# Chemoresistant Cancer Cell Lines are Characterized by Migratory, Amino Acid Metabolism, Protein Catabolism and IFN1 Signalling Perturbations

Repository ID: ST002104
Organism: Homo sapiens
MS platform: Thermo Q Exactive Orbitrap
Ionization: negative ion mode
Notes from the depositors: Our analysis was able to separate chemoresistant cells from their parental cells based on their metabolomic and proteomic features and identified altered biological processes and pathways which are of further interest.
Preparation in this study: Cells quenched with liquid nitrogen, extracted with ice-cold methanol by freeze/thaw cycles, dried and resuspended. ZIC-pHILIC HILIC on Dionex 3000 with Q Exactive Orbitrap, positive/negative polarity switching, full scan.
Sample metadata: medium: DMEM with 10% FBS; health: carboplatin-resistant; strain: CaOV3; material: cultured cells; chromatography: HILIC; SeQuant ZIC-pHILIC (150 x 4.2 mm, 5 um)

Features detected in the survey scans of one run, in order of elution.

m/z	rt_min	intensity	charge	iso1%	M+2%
367.8814	15.23	1.1e6	-	-	-
377.8344	15.23	1.0e6	-	-	-
229.9349	15.23	8.6e5	-	-	-
517.7828	15.23	8.3e5	-	-	-
492.7806	15.23	8.0e5	-	-	-
282.8742	15.23	7.9e5	-	-	-
329.8579	15.23	7.0e5	-	-	-
97.9776	15.23	6.7e5	-	-	-
612.7952	15.25	4.0e6	-	-	-
366.8084	15.25	3.4e6	-	-	-
634.6992	15.25	2.3e6	-	-	-
616.7319	15.25	2.0e6	-	-	-
393.7907	15.25	2.0e6	-	-	-
347.8853	15.25	1.9e6	-	-	-
387.8160	15.25	1.7e6	-	-	-
604.7821	15.25	1.7e6	-	-	-
495.7483	15.25	1.5e6	-	-	-
494.7477	15.25	1.4e6	-	-	-
624.7476	15.25	1.3e6	-	-	-
383.8094	15.25	1.3e6	-	-	-
232.0101	15.25	1.3e6	-	-	-
384.8080	15.25	1.2e6	-	-	-
664.7389	15.25	1.1e6	-	-	-
388.8143	15.25	1.1e6	-	-	-
692.6577	15.25	1.0e6	-	-	-
435.8223	15.25	9.9e5	-	-	-
358.8371	15.25	9.5e5	-	-	-
519.7512	15.25	9.5e5	-	-	-
505.7303	15.25	8.9e5	-	-	-
202.9339	15.25	8.3e5	-	-	-
652.7880	15.25	8.1e5	-	-	-
738.6660	15.25	8.1e5	-	-	-
376.8647	15.25	7.9e5	-	-	-
564.7122	15.25	7.8e5	-	-	-
722.6962	15.25	7.4e5	-	-	-
383.8382	15.25	7.1e5	-	-	-
416.8593	15.25	6.9e5	-	-	-
493.7455	15.25	6.8e5	-	-	-
200.8794	15.25	6.1e5	-	-	-
606.7807	15.25	6.0e5	-	-	-
96.9880	15.25	5.5e5	-	-	-
508.7724	15.26	2.8e6	-	-	-
614.7353	15.26	2.0e6	-	-	-
417.7935	15.26	2.0e6	1	34	-
437.7902	15.26	1.8e6	-	-	-
465.7688	15.26	1.5e6	-	-	-
414.8141	15.26	1.4e6	-	-	-
431.8147	15.26	1.3e6	-	-	-
448.7946	15.26	1.2e6	-	-	-
674.6926	15.26	1.1e6	-	-	-
386.8173	15.26	1.0e6	-	-	-
710.7474	15.26	9.8e5	-	-	-
372.8580	15.26	9.8e5	-	-	-
210.0282	15.26	9.7e5	-	-	-
391.7937	15.26	8.7e5	-	-	-
732.6512	15.26	7.8e5	-	-	-
459.7917	15.26	7.5e5	-	-	-
272.0032	15.26	7.4e5	-	-	-
166.9500	15.26	5.5e5	-	-	-
388.8380	15.28	2.6e6	-	-	-
406.8002	15.28	2.5e6	-	-	-
568.7255	15.28	2.3e6	-	-	-
436.7924	15.28	1.8e6	-	-	-
496.8002	15.28	1.6e6	-	-	-
498.7578	15.28	1.6e6	-	-	-
407.8120	15.28	1.5e6	-	-	-
504.7296	15.28	1.5e6	-	-	-
499.7555	15.28	1.4e6	-	-	-
493.7807	15.28	1.3e6	-	-	-
464.8009	15.28	1.1e6	-	-	-
458.7890	15.28	1.0e6	-	-	-
553.7035	15.28	9.5e5	-	-	-
444.7746	15.28	8.9e5	-	-	-
343.8791	15.28	8.8e5	-	-	-
472.8210	15.28	8.0e5	-	-	-
339.8107	15.28	6.5e5	-	-	-
472.7445	15.28	6.3e5	-	-	-
385.8075	15.28	6.0e5	-	-	-
287.8936	15.28	5.7e5	-	-	-
460.7669	15.29	3.6e6	-	-	-
526.7372	15.29	3.6e6	1	30	-
478.7321	15.29	3.2e6	-	-	-
510.7681	15.29	3.2e6	-	-	-
452.8099	15.29	2.7e6	-	-	-
445.7747	15.29	2.3e6	-	-	-
440.7983	15.29	2.1e6	-	-	-
446.7727	15.29	2.0e6	-	-	-
224.9157	15.29	1.9e6	-	-	-
390.8355	15.29	1.8e6	-	-	-
566.7290	15.29	1.6e6	-	-	-
416.7954	15.29	1.6e6	-	-	-
413.7875	15.29	1.5e6	-	-	-
382.8396	15.29	1.3e6	-	-	-
474.7540	15.29	1.3e6	-	-	-
636.6967	15.29	1.2e6	-	-	-
489.7721	15.29	1.2e6	-	-	-
439.7993	15.29	1.1e6	-	-	-
672.6944	15.29	1.1e6	-	-	-
452.7490	15.29	1.1e6	-	-	-
533.7104	15.29	1.1e6	-	-	-
435.7918	15.29	1.0e6	-	-	-
557.7135	15.29	1.0e6	-	-	-
496.7476	15.29	8.8e5	-	-	-
548.7308	15.29	8.5e5	-	-	-
328.8592	15.29	8.2e5	-	-	-
501.7232	15.29	7.6e5	-	-	-
618.7300	15.29	7.3e5	-	-	-
522.7589	15.29	7.2e5	-	-	-
740.6628	15.29	7.2e5	-	-	-
434.8234	15.29	7.0e5	-	-	-
446.7985	15.29	6.9e5	-	-	-
516.7459	15.29	6.5e5	-	-	-
360.8068	15.29	6.4e5	-	-	-
676.6899	15.29	6.3e5	-	-	-
450.8130	15.31	3.4e6	-	-	-
586.6926	15.31	3.1e6	1	23	71
574.7427	15.31	3.0e6	1	21	102
242.8785	15.31	2.6e6	-	-	-
556.7764	15.31	2.5e6	-	-	-
308.8501	15.31	2.2e6	-	-	-
136.8626	15.31	2.1e6	-	-	-
392.7928	15.31	1.8e6	-	-	-
114.9542	15.31	1.6e6	-	-	-
570.7227	15.31	1.5e6	-	-	-
412.7888	15.31	1.5e6	-	-	-
451.7502	15.31	1.4e6	-	-	-
506.7549	15.31	1.4e6	-	-	-
442.7671	15.31	1.3e6	-	-	-
503.7331	15.31	1.2e6	-	-	-
460.7943	15.31	1.1e6	-	-	-
348.8431	15.31	1.1e6	-	-	-
443.7651	15.31	9.7e5	-	-	-
368.7885	15.31	9.6e5	-	-	-
414.7858	15.31	9.2e5	-	-	-
408.8103	15.31	9.1e5	-	-	-
578.7393	15.31	8.3e5	-	-	-
415.7961	15.31	8.3e5	-	-	-
453.7471	15.31	8.1e5	-	-	-
497.7560	15.31	8.0e5	-	-	-
487.7667	15.31	7.8e5	-	-	-
354.8314	15.31	7.7e5	-	-	-
490.7726	15.31	7.7e5	-	-	-
513.7759	15.31	7.0e5	-	-	-
124.0013	15.31	6.9e5	-	-	-
520.7215	15.32	3.4e6	-	-	-
522.7194	15.32	2.5e6	1	38	60
584.6962	15.32	2.1e6	1	34	-
466.7671	15.32	1.6e6	-	-	-
475.7529	15.32	1.6e6	-	-	-
626.6832	15.32	1.5e6	-	-	-
456.7254	15.32	1.4e6	-	-	-
542.6813	15.32	1.3e6	-	-	-
369.7886	15.32	1.1e6	-	-	-
628.6819	15.32	1.1e6	-	-	-
534.7098	15.32	1.1e6	-	-	-
447.7720	15.32	1.1e6	-	-	-
419.7620	15.32	1.1e6	-	-	-
582.6769	15.32	9.9e5	-	-	-
690.6604	15.32	9.8e5	-	-	-
484.7234	15.32	9.5e5	-	-	-
525.7267	15.32	9.4e5	-	-	-
628.0551	15.32	7.8e5	-	-	-
590.7334	15.32	6.4e5	-	-	-
554.7079	15.32	6.1e5	-	-	-
469.7457	15.32	5.6e5	-	-	-
632.7016	15.34	2.3e6	-	-	-
644.6519	15.34	1.8e6	-	-	-
471.7447	15.34	1.7e6	-	-	-
518.7254	15.34	1.6e6	-	-	-
450.7509	15.34	1.5e6	-	-	-
646.6486	15.34	1.3e6	-	-	-
642.6536	15.34	1.3e6	-	-	-
479.7305	15.34	1.2e6	-	-	-
418.7603	15.34	1.0e6	-	-	-
441.7673	15.34	1.0e6	-	-	-
476.7520	15.34	9.6e5	-	-	-
394.7897	15.34	8.9e5	-	-	-
686.6418	15.34	8.8e5	-	-	-
546.7250	15.34	8.3e5	-	-	-
458.7215	15.34	8.2e5	-	-	-
446.7440	15.34	8.0e5	-	-	-
542.7266	15.34	6.0e5	-	-	-
538.6878	15.36	4.5e6	-	-	-
424.7672	15.36	4.0e6	-	-	-
300.8370	15.36	4.0e6	-	-	-
412.7615	15.36	3.1e6	-	-	-
540.6845	15.36	3.0e6	-	-	-
358.7952	15.36	2.9e6	-	-	-
536.6920	15.36	2.1e6	-	-	-
580.6764	15.36	2.1e6	-	-	-
578.6781	15.36	2.0e6	-	-	-
447.7434	15.36	1.8e6	-	-	-
428.7444	15.36	1.7e6	1	43	-
398.7674	15.36	1.7e6	-	-	-
131.0459	15.36	1.5e6	-	-	-
448.7417	15.36	1.5e6	-	-	-
470.7203	15.36	1.4e6	-	-	-
427.7470	15.36	1.4e6	-	-	-
516.7069	15.36	1.4e6	-	-	-
397.7691	15.36	1.3e6	-	-	-
389.7846	15.36	1.3e6	-	-	-
154.0119	15.36	1.3e6	-	-	-
704.6076	15.36	1.3e6	-	-	-
510.7076	15.36	1.2e6	-	-	-
458.7486	15.36	1.2e6	-	-	-
500.7230	15.36	1.2e6	-	-	-
485.7059	15.36	1.1e6	-	-	-
214.0483	15.36	1.1e6	-	-	-
399.7661	15.36	1.1e6	-	-	-
388.7865	15.36	1.0e6	-	-	-
702.6099	15.36	1.0e6	-	-	-
684.6448	15.36	9.6e5	-	-	-
417.7650	15.36	9.1e5	-	-	-
400.7886	15.36	9.1e5	-	-	-
477.7210	15.36	8.5e5	-	-	-
211.9705	15.36	8.3e5	-	-	-
398.7916	15.36	7.9e5	-	-	-
509.7081	15.36	7.6e5	-	-	-
393.7636	15.36	7.3e5	-	-	-
400.7644	15.36	6.1e5	-	-	-
414.7575	15.37	4.7e6	-	-	-
416.7535	15.37	3.3e6	-	-	-
472.7165	15.37	2.9e6	-	-	-
598.6433	15.37	2.4e6	-	-	-
189.9885	15.37	1.7e6	-	-	-
636.6367	15.37	1.4e6	-	-	-
320.8002	15.37	1.4e6	-	-	-
638.6344	15.37	1.4e6	-	-	-
394.7611	15.37	1.4e6	-	-	-
457.7252	15.37	1.3e6	-	-	-
528.6770	15.37	1.3e6	-	-	-
594.6499	15.37	1.3e6	-	-	-
486.7046	15.37	1.2e6	-	-	-
424.7389	15.37	1.2e6	-	-	-
476.7148	15.37	1.2e6	-	-	-
487.7030	15.37	1.2e6	-	-	-
455.7266	15.37	1.1e6	-	-	-
658.5991	15.37	1.1e6	-	-	-
452.7190	15.37	1.0e6	-	-	-
425.7387	15.37	8.5e5	-	-	-
451.7191	15.37	8.2e5	-	-	-
402.7456	15.37	7.7e5	-	-	-
499.7219	15.37	7.5e5	-	-	-
533.6726	15.37	7.4e5	-	-	-
475.7213	15.37	7.1e5	-	-	-
365.7812	15.37	6.9e5	-	-	-
506.6979	15.37	6.9e5	-	-	-
191.9855	15.37	6.9e5	-	-	-
504.6952	15.37	6.9e5	-	-	-
602.6319	15.37	6.0e5	-	-	-
372.7679	15.39	4.6e6	-	-	-
136.9144	15.39	3.2e6	-	-	-
430.7272	15.39	2.9e6	-	-	-
178.9071	15.39	2.5e6	-	-	-
462.7019	15.39	2.5e6	-	-	-
461.7028	15.39	2.2e6	-	-	-
463.6996	15.39	1.9e6	-	-	-
654.6047	15.39	1.5e6	-	-	-
588.6338	15.39	1.4e6	-	-	-
423.7412	15.39	1.4e6	-	-	-
403.7439	15.39	1.4e6	-	-	-
519.6588	15.39	1.2e6	-	-	-
404.7428	15.39	1.1e6	-	-	-
632.6219	15.39	1.0e6	-	-	-
464.6986	15.39	9.3e5	-	-	-
482.6961	15.39	9.3e5	-	-	-
668.5521	15.39	8.4e5	-	-	-
431.7240	15.39	8.1e5	-	-	-
418.7521	15.39	7.7e5	-	-	-
405.7415	15.39	7.5e5	-	-	-
327.8875	15.39	6.8e5	-	-	-
574.6647	15.39	6.8e5	-	-	-
514.6806	15.39	6.5e5	-	-	-
541.6531	15.39	6.3e5	-	-	-
484.6972	15.39	5.9e5	-	-	-
189.0044	15.39	5.6e5	-	-	-
606.5996	15.40	1.9e6	-	-	-
378.7595	15.40	1.5e6	-	-	-
487.6732	15.40	1.3e6	-	-	-
670.5388	15.40	8.6e5	-	-	-
371.7567	15.40	8.4e5	-	-	-
545.6317	15.40	8.4e5	-	-	-
269.9291	15.40	7.8e5	-	-	-
547.6301	15.40	7.8e5	-	-	-
543.6628	15.40	7.6e5	-	-	-
585.5920	15.40	7.2e5	-	-	-
445.8026	15.40	6.4e5	-	-	-
850.3870	15.40	6.3e5	-	-	-
364.7543	15.42	3.4e6	-	-	-
650.5848	15.42	1.0e6	-	-	-
492.7205	15.42	9.5e5	-	-	-
820.4420	15.42	8.4e5	-	-	-
369.7595	15.42	6.6e5	-	-	-
509.6723	15.42	6.5e5	-	-	-
640.5423	15.42	6.4e5	-	-	-
330.7532	15.43	4.6e6	-	-	-
558.5922	15.43	3.9e6	1	19	-
484.6655	15.43	3.3e6	-	-	-
482.6671	15.43	2.8e6	-	-	-
792.4218	15.43	2.7e6	-	-	-
440.6768	15.43	2.4e6	-	-	-
540.6243	15.43	2.2e6	-	-	-
428.7040	15.43	1.8e6	-	-	-
422.7142	15.43	1.8e6	-	-	-
274.7918	15.43	1.7e6	-	-	-
557.6336	15.43	1.6e6	-	-	-
647.5275	15.43	1.5e6	-	-	-
650.5234	15.43	1.4e6	1	57	36
497.6778	15.43	1.4e6	-	-	-
589.5692	15.43	1.3e6	-	-	-
786.5119	15.43	1.3e6	-	-	-
616.5500	15.43	1.3e6	-	-	-
390.7088	15.43	1.2e6	-	-	-
493.6790	15.43	1.2e6	-	-	-
525.6361	15.43	1.2e6	-	-	-
499.6760	15.43	1.1e6	-	-	-
548.6824	15.43	9.9e5	-	-	-
546.6200	15.43	9.5e5	-	-	-
642.5779	15.43	9.2e5	-	-	-
494.7186	15.43	9.1e5	-	-	-
496.6566	15.43	9.1e5	-	-	-
472.6548	15.43	9.0e5	-	-	-
782.5142	15.43	8.5e5	-	-	-
669.5238	15.43	8.1e5	-	-	-
624.5401	15.43	8.0e5	-	-	-
559.6296	15.43	7.4e5	-	-	-
854.3775	15.43	7.3e5	-	-	-
777.5578	15.43	6.9e5	-	-	-
667.5243	15.43	5.8e5	-	-	-
205.8866	15.43	5.7e5	-	-	-
730.4891	15.43	5.6e5	-	-	-
388.7116	15.45	4.3e6	-	-	-
446.6699	15.45	4.1e6	-	-	-
382.7202	15.45	3.9e6	-	-	-
424.7104	15.45	3.8e6	-	-	-
794.4210	15.45	3.7e6	-	-	-
426.7071	15.45	3.7e6	-	-	-
796.4178	15.45	3.2e6	-	-	-
618.5479	15.45	3.1e6	-	-	-
542.6227	15.45	3.1e6	-	-	-
370.7439	15.45	2.4e6	-	-	-
619.5470	15.45	2.1e6	-	-	-
787.4690	15.45	1.9e6	-	-	-
498.6358	15.45	1.7e6	-	-	-
678.5048	15.45	1.6e6	-	-	-
468.6730	15.45	1.6e6	-	-	-
495.6809	15.45	1.4e6	-	-	-
676.5069	15.45	1.4e6	-	-	-
602.5810	15.45	1.3e6	-	-	-
591.5667	15.45	1.3e6	-	-	-
516.6518	15.45	1.3e6	-	-	-
666.5564	15.45	1.2e6	-	-	-
531.6112	15.45	1.2e6	-	-	-
793.4626	15.45	1.2e6	-	-	-
473.6529	15.45	1.1e6	-	-	-
800.4126	15.45	1.0e6	-	-	-
617.5501	15.45	9.9e5	-	-	-
526.6336	15.45	9.8e5	-	-	-
566.5818	15.45	9.2e5	-	-	-
547.7215	15.45	9.1e5	-	-	-
705.4900	15.45	9.1e5	-	-	-
852.3805	15.45	8.8e5	-	-	-
646.5797	15.45	8.8e5	-	-	-
456.6974	15.45	8.5e5	-	-	-
474.6513	15.45	8.3e5	-	-	-
672.5316	15.45	8.2e5	-	-	-
538.6292	15.45	7.7e5	-	-	-
581.5854	15.45	7.7e5	-	-	-
674.5153	15.45	7.0e5	-	-	-
682.4987	15.45	6.9e5	-	-	-
434.7633	15.45	5.9e5	-	-	-
314.7842	15.45	5.5e5	-	-	-
312.7871	15.46	3.3e6	-	-	-
506.6255	15.46	2.5e6	-	-	-
544.6219	15.46	2.3e6	-	-	-
789.4656	15.46	2.2e6	-	-	-
791.4643	15.46	2.1e6	-	-	-
448.6672	15.46	1.7e6	-	-	-
488.6863	15.46	1.6e6	-	-	-
517.6505	15.46	1.5e6	-	-	-
600.5836	15.46	1.3e6	-	-	-
545.7239	15.46	1.2e6	-	-	-
466.6774	15.46	1.1e6	-	-	-
790.4272	15.46	1.0e6	-	-	-
480.6712	15.46	1.0e6	-	-	-
468.7024	15.46	9.5e5	-	-	-
708.4815	15.46	9.2e5	1	68	-
556.6002	15.46	9.0e5	-	-	-
707.4836	15.46	8.3e5	-	-	-
508.6229	15.46	8.1e5	-	-	-
660.5396	15.46	7.8e5	-	-	-
788.5084	15.46	7.2e5	-	-	-
487.7656	15.46	6.5e5	-	-	-
776.5975	15.46	6.1e5	-	-	-
203.8894	15.46	5.8e5	-	-	-
530.6132	15.46	5.7e5	-	-	-
492.6478	15.46	5.7e5	-	-	-
564.5839	15.48	2.7e6	-	-	-
620.5455	15.48	2.4e6	1	43	75
486.6643	15.48	2.2e6	-	-	-
